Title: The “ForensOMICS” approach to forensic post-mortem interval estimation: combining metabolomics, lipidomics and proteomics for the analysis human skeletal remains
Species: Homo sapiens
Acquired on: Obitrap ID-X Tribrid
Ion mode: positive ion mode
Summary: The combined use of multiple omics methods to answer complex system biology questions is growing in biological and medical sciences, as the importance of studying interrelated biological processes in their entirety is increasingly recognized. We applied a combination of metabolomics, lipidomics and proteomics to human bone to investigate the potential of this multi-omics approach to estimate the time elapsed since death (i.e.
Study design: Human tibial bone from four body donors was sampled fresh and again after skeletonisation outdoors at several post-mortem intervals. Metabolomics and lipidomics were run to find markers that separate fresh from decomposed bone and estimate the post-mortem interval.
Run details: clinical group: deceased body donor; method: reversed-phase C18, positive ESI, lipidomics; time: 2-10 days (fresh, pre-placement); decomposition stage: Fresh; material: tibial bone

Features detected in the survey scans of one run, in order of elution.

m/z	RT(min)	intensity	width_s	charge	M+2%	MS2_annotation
424.3660	14.36	4.8e6	2	1	-
878.7447	14.36	4.6e6	2	-	-
881.7613	14.36	4.5e6	3	1	20
584.4759	14.36	4.4e6	1	1	-
496.4236	14.36	3.8e6	2	1	-
823.7603	14.36	3.7e6	3	-	-
886.7521	14.36	3.6e6	2	1	-
860.6702	14.36	3.2e6	1	1	-
570.4601	14.37	2.3e7	1	1	6
614.4866	14.37	2.1e7	1	1	10
526.4340	14.37	2.1e7	1	1	5	C27H60NO8+
658.5132	14.37	1.9e7	1	1	9
702.5394	14.37	1.5e7	1	1	-
556.4444	14.37	1.5e7	1	1	-
512.4183	14.37	1.3e7	1	1	-
600.4710	14.37	1.3e7	1	1	8
703.5103	14.37	1.2e7	2	2	-
725.5239	14.37	1.2e7	2	2	-
747.5367	14.37	1.1e7	2	2	-
746.5660	14.37	1.1e7	1	1	-
769.5499	14.37	1.1e7	2	2	-
681.4970	14.37	1.1e7	2	2	-
644.4974	14.37	1.1e7	1	1	-
813.5764	14.37	9.1e6	2	2	-
659.4840	14.37	9.0e6	2	2	-
790.5921	14.37	8.6e6	1	1	-
688.5236	14.37	8.5e6	1	1	-
791.5628	14.37	8.5e6	2	2	-
689.4946	14.37	7.2e6	2	2	-
835.5893	14.37	6.8e6	1	2	-
667.4817	14.37	6.8e6	2	2	-
879.7465	14.37	6.7e6	3	1	-
815.7019	14.37	6.6e6	3	1	25	C47H95N2O6P [M+H]+
711.5082	14.37	6.6e6	2	2	-
637.9727	14.37	6.5e6	2	1	-
755.5344	14.37	6.3e6	1	2	-
732.5501	14.37	6.3e6	1	1	-
896.7723	14.37	6.2e6	3	1	-
733.5211	14.37	5.9e6	2	2	-
1124.8286	14.37	5.6e6	1	1	-
